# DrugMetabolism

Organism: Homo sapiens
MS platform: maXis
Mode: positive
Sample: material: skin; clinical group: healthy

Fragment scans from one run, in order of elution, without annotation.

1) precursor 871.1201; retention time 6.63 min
strong (>30%): 175.141 244.164 505.340 679.463 795.538 871.132
medium (5-30%): 117.088 233.172 273.190 291.219 504.319 735.495 853.597 869.620

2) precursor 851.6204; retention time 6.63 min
strong (>30%): 117.086 175.130 204.153 233.173 262.193 291.217
medium (5-30%): 99.074 101.092 108.081 115.069 137.103 166.124 195.147 349.260

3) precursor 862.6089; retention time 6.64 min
strong (>30%): 115.070 117.085 175.131 186.121 233.174 244.165 272.177 273.187 447.293 505.334 621.411 679.461 737.499 859.084

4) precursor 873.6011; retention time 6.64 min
strong (>30%): 873.601
medium (5-30%): 870.612 871.124 871.625
weak (<5%): 175.129 186.119 215.147 233.175 273.185 302.207 563.373 737.506 738.494 795.546

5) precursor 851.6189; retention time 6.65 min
strong (>30%): 108.080 115.071 117.086 175.131 204.153 233.173 262.195 291.217
medium (5-30%): 99.075 137.104 157.120 166.125 320.237 349.258

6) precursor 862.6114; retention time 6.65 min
strong (>30%): 117.087 175.129 186.120 215.143 233.173 244.165 273.186 331.227 505.339 563.383 621.423 737.507 858.577 859.073

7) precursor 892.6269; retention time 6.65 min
strong (>30%): 117.083 157.099 175.129 185.116 186.124 244.164 273.184 331.223 360.251 621.416 679.466 853.582 863.107 889.651

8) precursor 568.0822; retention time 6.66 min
strong (>30%): 108.081 117.086 137.102 157.118 166.123 175.131
medium (5-30%): 99.075 115.072 176.131 233.136 233.175 349.257 425.314 485.389

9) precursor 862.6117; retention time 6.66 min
strong (>30%): 101.091 117.086 175.131 186.122 215.143 233.173 244.165 273.185 302.207 331.226 505.336 563.380 621.417 859.076

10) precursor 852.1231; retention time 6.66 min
strong (>30%): 101.091 108.080 115.071 117.086 166.125 175.131 204.152 233.174 262.195 291.217
medium (5-30%): 99.075 137.103 157.121 320.240

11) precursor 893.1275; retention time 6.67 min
strong (>30%): 117.087 175.130 186.120 215.142 233.174 244.162 273.187 302.203 331.227 447.299 505.336 679.453 862.613 863.112

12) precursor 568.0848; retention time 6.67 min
strong (>30%): 99.075 108.081 117.086 137.104 166.125 175.131 233.173
medium (5-30%): 87.038 115.069 118.090 157.118 204.154 291.216 485.378

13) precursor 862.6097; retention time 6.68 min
strong (>30%): 117.086 175.131 186.122 215.143 233.174 244.165 273.187 302.208 360.250 389.257 447.291 563.377 621.419 679.461

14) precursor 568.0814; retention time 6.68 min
strong (>30%): 87.038 108.081 117.086 137.104 175.130
medium (5-30%): 99.076 115.071 157.116 166.126 176.132 233.170 291.222 367.267 425.316

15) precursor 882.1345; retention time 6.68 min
strong (>30%): 101.092 108.080 115.071 117.085 137.103 166.121 175.130 233.173 262.196 291.215 349.259
medium (5-30%): 99.075 195.148 204.152

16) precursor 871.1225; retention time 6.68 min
strong (>30%): 871.125
medium (5-30%): 175.130 186.121 244.164 273.188 331.223 389.249 447.282 505.336 621.418 737.506 795.550 868.618 869.147

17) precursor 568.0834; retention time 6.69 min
strong (>30%): 108.081 117.086 137.102 175.130 233.173
medium (5-30%): 87.038 99.075 115.072 157.119 166.124 195.148 291.213 367.268 411.363

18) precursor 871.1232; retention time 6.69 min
strong (>30%): 871.122
medium (5-30%): 117.086 175.129 186.118 331.221 389.250 447.294 505.341 563.380 621.413 679.454 680.466 737.501 795.544

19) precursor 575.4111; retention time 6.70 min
strong (>30%): 108.081 115.070 117.086 137.103 166.126 175.131 186.122 215.148 224.169 244.164 412.362
medium (5-30%): 273.178 337.110 573.458

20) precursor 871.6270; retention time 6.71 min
strong (>30%): 871.625
medium (5-30%): 101.089 117.086 186.124 215.143 244.166 447.290 505.337 563.377 621.414 679.458 737.494 795.550 853.601

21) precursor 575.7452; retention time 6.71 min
strong (>30%): 108.081 117.088 137.103 166.125 175.130 195.145 195.807 412.370 447.293
medium (5-30%): 204.152 233.173 411.366 413.370 505.336

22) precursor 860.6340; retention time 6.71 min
strong (>30%): 101.090 117.086 175.130 186.121 215.143 244.164 273.187 302.209 447.294 505.335 563.378 679.462 737.500 795.541

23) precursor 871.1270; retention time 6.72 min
strong (>30%): 871.127
medium (5-30%): 175.133 233.173 244.164 302.207 563.373 621.411 679.462 737.509 795.544 853.586 863.116 868.649 869.143

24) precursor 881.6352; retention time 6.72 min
strong (>30%): 108.081 117.086 137.103 157.117 175.131 233.176 262.195 291.215 320.239
medium (5-30%): 87.039 166.125 204.153 378.277 483.355

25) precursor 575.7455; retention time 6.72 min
strong (>30%): 108.080 115.069 117.086 137.103 175.128 195.146 215.149 233.174 447.293
medium (5-30%): 99.075 157.099 166.125 244.163 573.447

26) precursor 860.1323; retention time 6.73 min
strong (>30%): 117.087 157.119 175.130 186.122 215.142 244.164 273.188 302.206 331.226 447.294 505.336 563.380 621.424 795.549

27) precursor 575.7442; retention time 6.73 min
strong (>30%): 99.076 108.081 117.087 137.102 157.118 166.126 175.130 195.802 215.148 224.170 233.173 244.162 389.254 573.455

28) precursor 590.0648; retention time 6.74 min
strong (>30%): 590.066
medium (5-30%): 87.040 108.082 117.086 157.117 166.124 175.130 193.773 195.146 213.121 232.113 249.061 377.223 389.252

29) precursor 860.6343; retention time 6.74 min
strong (>30%): 175.130 186.123 215.143 233.173 244.165 273.186 302.207 389.251 447.294 505.334 563.377 621.419 679.454 737.502

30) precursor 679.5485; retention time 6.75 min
strong (>30%): 337.103 365.135 366.138 679.546
medium (5-30%): 117.083 175.128 338.116 677.539
weak (<5%): 233.173 355.291 415.730 465.287 603.474 676.368

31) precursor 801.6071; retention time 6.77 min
strong (>30%): 801.601
medium (5-30%): 99.075 115.073 117.086 159.146 175.137 195.138 204.150 233.168 271.269 357.207 797.510 798.515 799.643

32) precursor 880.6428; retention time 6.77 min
strong (>30%): 115.070 117.087 175.131 233.172 234.179 262.195 291.216
medium (5-30%): 108.081 137.104 204.153 217.103 227.198 320.236 367.269

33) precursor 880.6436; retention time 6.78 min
strong (>30%): 115.071 117.087 157.118 175.130 233.173 262.194 291.215
medium (5-30%): 99.075 137.103 173.114 204.150 253.193 320.233 349.258

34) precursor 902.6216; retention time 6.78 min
strong (>30%): 900.642 902.621
medium (5-30%): 118.091 175.132 186.122 233.176 331.232 619.390 621.423 685.508 737.507 899.581 899.650 900.138

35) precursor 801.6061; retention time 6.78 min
strong (>30%): 801.605
medium (5-30%): 171.118 174.070 291.217 299.203 349.263 387.957 395.374 578.437 797.510 797.655 798.519 799.574 799.610

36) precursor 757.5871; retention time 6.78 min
strong (>30%): 757.580
medium (5-30%): 117.085 175.129 233.174 273.187 409.265 438.290 467.312 525.354 525.849 563.383 612.913 754.496 755.498

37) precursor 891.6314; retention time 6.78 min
strong (>30%): 117.086 215.142 233.174 273.185 355.069 371.106
medium (5-30%): 157.100 175.126 244.162 331.232 389.262 447.293 737.489 862.611

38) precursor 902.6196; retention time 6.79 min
strong (>30%): 902.620
medium (5-30%): 233.176 358.068 563.363 899.148 899.585 900.136 900.562 900.638
weak (<5%): 99.075 173.115 186.121 447.297 505.329

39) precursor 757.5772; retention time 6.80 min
strong (>30%): 757.579
medium (5-30%): 81.025 99.075 117.085 175.132 233.176 244.164 247.833 323.259 380.255 389.252 467.805 496.332 525.347

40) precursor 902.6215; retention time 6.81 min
strong (>30%): 902.620
medium (5-30%): 206.132 899.638 900.145 900.646
weak (<5%): 117.086 273.195 389.245 563.381 621.416 737.494 793.508 899.129 901.035

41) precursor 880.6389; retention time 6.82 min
strong (>30%): 101.092 115.070 117.086 166.126 175.130 233.173 262.196 291.216 349.260
medium (5-30%): 99.074 108.078 157.119 195.146 367.268

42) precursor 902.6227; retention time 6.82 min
strong (>30%): 902.623
medium (5-30%): 186.123 900.136 900.629
weak (<5%): 101.091 215.154 622.417 679.470 680.465 795.547 853.582 899.134 899.628 900.686

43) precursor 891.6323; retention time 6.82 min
strong (>30%): 175.131 186.122 233.171 243.157 244.165 273.184 302.210 355.070 371.098 447.294 679.460 737.493 888.094 888.600

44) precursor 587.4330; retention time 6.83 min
strong (>30%): 99.077 108.079 115.072 117.087 137.104 175.132 233.172
medium (5-30%): 87.037 166.125 173.121 204.159 291.213 483.352 541.393

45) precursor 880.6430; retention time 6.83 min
strong (>30%): 115.071 117.086 137.102 175.130 204.154 233.173 262.195 291.215 349.259
medium (5-30%): 99.075 101.091 157.120 166.126 320.234

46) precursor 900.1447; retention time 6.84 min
strong (>30%): 175.130 389.244 505.333 563.373 900.143
medium (5-30%): 117.087 166.126 215.145 233.170 244.170 291.211 621.419 853.584 897.658

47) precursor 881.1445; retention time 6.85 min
strong (>30%): 108.081 117.087 157.121 175.130 204.153 233.172 262.196 291.218
medium (5-30%): 99.075 101.090 115.071 137.103 166.125 349.257

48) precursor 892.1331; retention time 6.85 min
strong (>30%): 175.131 215.144 233.172 244.165 273.185 302.205 447.297 505.338 563.380 621.419 679.458 737.506 795.540 853.575

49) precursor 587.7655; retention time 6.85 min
strong (>30%): 108.080 117.087 137.105 175.130 233.175
medium (5-30%): 87.038 99.077 115.070 118.091 157.122 166.127 309.233 349.259 367.272

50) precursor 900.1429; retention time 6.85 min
strong (>30%): 795.537 900.147
medium (5-30%): 99.073 115.068 157.100 157.118 233.172 302.206 505.333 563.381 621.411 679.457 737.507 853.586

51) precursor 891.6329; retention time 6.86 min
strong (>30%): 117.086 175.130 186.122 215.143 233.172 244.166 273.185 302.206 331.226 389.263 505.337 563.386 621.419 679.458

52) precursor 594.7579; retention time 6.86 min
strong (>30%): 108.080 117.086 137.102 166.124 175.130 186.124 195.146 233.171 307.264 505.338
medium (5-30%): 195.803 215.141 273.185 447.303

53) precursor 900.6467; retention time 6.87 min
strong (>30%): 117.087 175.132 186.120 233.176 244.165 505.335 563.379 621.420 679.464 737.503 795.543 900.646
medium (5-30%): 302.210 331.222

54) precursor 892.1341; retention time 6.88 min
strong (>30%): 117.086 157.118 175.130 186.121 215.143 233.174 244.164 273.185 302.207 331.228 389.261 505.337 679.462 737.505

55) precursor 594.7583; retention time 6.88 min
strong (>30%): 108.082 115.071 117.087 137.103 157.119 166.126 175.131 195.146 233.173 389.253 447.292 505.338
medium (5-30%): 204.150 302.209

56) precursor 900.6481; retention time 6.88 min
strong (>30%): 505.336 621.426 900.648
medium (5-30%): 157.114 186.123 215.141 233.175 244.163 447.294 563.377 679.462 737.500 738.513 853.580

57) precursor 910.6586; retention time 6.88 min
strong (>30%): 99.075 115.071 117.087 175.129 233.173 262.195 291.214
medium (5-30%): 137.103 157.116 166.125 320.237 349.264 378.277 483.346

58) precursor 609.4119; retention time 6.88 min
strong (>30%): 609.412
medium (5-30%): 99.075 115.071 117.086 157.103 157.121 166.124 175.131 193.769 203.092 213.115 213.783 233.175 261.137

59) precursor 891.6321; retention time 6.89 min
strong (>30%): 117.086 157.118 175.131 186.122 215.143 244.165 273.187 302.207 331.225 447.293 505.336 563.378 621.422 679.462

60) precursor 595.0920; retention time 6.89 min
strong (>30%): 108.080 117.087 137.103 166.123 175.128 195.147 233.174 389.251 447.294 563.376
medium (5-30%): 87.038 115.069 186.123 195.801

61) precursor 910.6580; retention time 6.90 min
strong (>30%): 101.090 108.082 117.086 175.131 204.152 233.174 262.194 291.216 320.237
medium (5-30%): 115.071 146.109 157.119 176.133 407.298

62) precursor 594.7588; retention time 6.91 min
strong (>30%): 99.076 108.081 117.086 137.103 157.100 166.126 175.130 195.148 195.802 215.147 233.172
medium (5-30%): 186.124 291.217 302.206

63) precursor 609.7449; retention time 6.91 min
strong (>30%): 609.748
medium (5-30%): 108.081 115.070 117.087 175.130 203.090 249.062 261.135 357.204 597.317
weak (<5%): 157.121 291.224 319.181 467.317

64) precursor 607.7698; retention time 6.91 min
strong (>30%): 117.087 137.104 157.121 166.127 175.129 193.772 232.112 248.166 290.157 319.172
medium (5-30%): 99.076 115.072 233.168 357.195

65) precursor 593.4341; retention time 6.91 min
strong (>30%): 108.080 117.086 137.101 166.126 175.131 195.147 195.800 233.172 389.247 505.333
medium (5-30%): 157.120 215.151 273.187 591.399

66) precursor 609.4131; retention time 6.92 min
strong (>30%): 609.412
medium (5-30%): 99.076 108.082 117.087 166.126 175.130 176.126 193.771 203.091 232.112 247.829 291.158 415.239 447.292

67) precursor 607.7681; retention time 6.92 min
strong (>30%): 108.082 117.087 137.105 155.074 157.117 175.131 194.106 261.134
medium (5-30%): 99.077 101.091 193.142 204.157 233.173 290.158

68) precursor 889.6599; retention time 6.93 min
strong (>30%): 117.087 186.122 233.174 244.165 273.186 302.204 331.227 389.254 447.299 505.336 563.377 621.417 679.461 737.502

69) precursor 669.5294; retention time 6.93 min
strong (>30%): 669.528
medium (5-30%): 325.205 667.443
weak (<5%): 113.090 183.112 193.777 233.154 284.289 295.193 296.196 373.182 607.403 666.439 666.472

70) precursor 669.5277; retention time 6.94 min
strong (>30%): 669.527
medium (5-30%): 607.384 666.440
weak (<5%): 117.086 183.093 295.191 397.396 411.360 532.887 591.533 608.395 649.560 667.411 667.587

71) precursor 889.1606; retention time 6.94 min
strong (>30%): 117.086 175.130 186.121 244.164 273.187 360.247 389.256 447.294 505.337 563.379 621.418 679.459 737.501 795.544

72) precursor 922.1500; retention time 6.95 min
strong (>30%): 117.087 159.135 175.130 186.122 215.140 233.172 244.166 273.185 302.208 331.227 360.249 389.272 679.467 795.542

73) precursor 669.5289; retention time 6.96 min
strong (>30%): 669.526
medium (5-30%): 383.133 551.336 607.386 666.437 667.438
weak (<5%): 181.105 365.148 495.268 496.271 620.380 629.384 667.325 667.533

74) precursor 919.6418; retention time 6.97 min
strong (>30%): 117.087 175.130 186.121 215.144 233.173 244.165 273.187 302.212 302.708 360.250 389.265 447.296 621.416 795.550

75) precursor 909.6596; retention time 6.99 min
strong (>30%): 117.086 137.103 159.137 175.129 204.150 233.172 262.193 367.268
medium (5-30%): 99.073 115.069 166.124 195.147 291.216 425.309

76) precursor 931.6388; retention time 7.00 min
strong (>30%): 931.643
medium (5-30%): 175.133 928.159 929.165 929.674
weak (<5%): 87.038 173.113 215.138 243.163 244.167 555.022 679.457 695.338 738.507

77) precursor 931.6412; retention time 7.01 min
strong (>30%): 931.642
medium (5-30%): 233.173 929.155 929.667
weak (<5%): 97.067 186.119 206.138 445.267 503.315 505.324 505.345 563.376 927.708 928.190

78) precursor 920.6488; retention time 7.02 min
strong (>30%): 99.075 101.093 117.086 157.119 186.124 215.144 244.165 273.185 302.208 389.249 679.459 795.550 916.621 917.119

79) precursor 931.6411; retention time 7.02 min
strong (>30%): 931.641
medium (5-30%): 244.161 929.171 929.665
weak (<5%): 87.041 117.085 157.109 186.123 235.157 273.186 621.413 679.451 853.595 928.658

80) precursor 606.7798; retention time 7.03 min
strong (>30%): 108.083 117.087 137.103 175.130
medium (5-30%): 99.072 118.088 157.118 166.123 181.116 227.203 228.204 233.175 252.022 291.222

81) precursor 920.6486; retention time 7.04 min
strong (>30%): 99.075 101.092 115.069 117.087 157.118 175.131 186.121 233.175 244.164 273.186 302.207 331.232 737.499 917.124

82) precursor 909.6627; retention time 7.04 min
strong (>30%): 99.075 117.087 157.121 175.131 233.173 291.220
medium (5-30%): 101.089 115.071 137.103 195.150 204.153 262.195 349.263 483.360

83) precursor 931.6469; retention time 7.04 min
strong (>30%): 931.643
medium (5-30%): 928.658 929.164 929.668
weak (<5%): 99.071 157.121 175.129 186.123 273.185 505.338 563.375 621.413 679.456 927.639

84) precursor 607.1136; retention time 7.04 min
strong (>30%): 108.080 117.086 137.102 175.130 233.174 291.218
medium (5-30%): 99.075 101.091 166.126 176.137 227.194 231.164 262.191 367.273

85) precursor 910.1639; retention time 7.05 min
strong (>30%): 117.087 157.121 175.130 233.174 262.195 291.216
medium (5-30%): 99.075 101.091 115.070 137.105 166.126 204.153 320.746 349.259

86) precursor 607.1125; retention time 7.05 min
strong (>30%): 99.075 108.081 115.071 117.086 137.103 175.129 233.171 291.220
medium (5-30%): 87.041 157.122 195.148 349.262 407.305 425.315

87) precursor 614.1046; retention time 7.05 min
strong (>30%): 108.082 117.087 137.103 157.119 166.125 175.129 195.146 233.171 447.291
medium (5-30%): 87.037 115.071 273.188 389.245 505.331

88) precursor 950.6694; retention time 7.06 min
strong (>30%): 101.090 117.086 175.131 186.119 215.145 233.174 273.190 302.206 302.707 331.231 389.256 447.294 679.462 853.588

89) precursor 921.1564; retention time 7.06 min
strong (>30%): 101.091 117.087 157.120 175.129 215.145 233.171 244.164 273.186 302.206 331.225 447.297 563.380 621.421 737.500

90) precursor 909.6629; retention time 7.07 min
strong (>30%): 108.081 117.087 137.104 175.131 195.147 204.151 233.171 262.198 291.215
medium (5-30%): 87.036 115.070 157.120 166.125 320.238

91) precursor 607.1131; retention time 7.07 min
strong (>30%): 87.038 108.081 117.086 137.102 166.121 175.131 233.175
medium (5-30%): 99.071 115.069 157.116 195.145 204.151 367.273 604.520
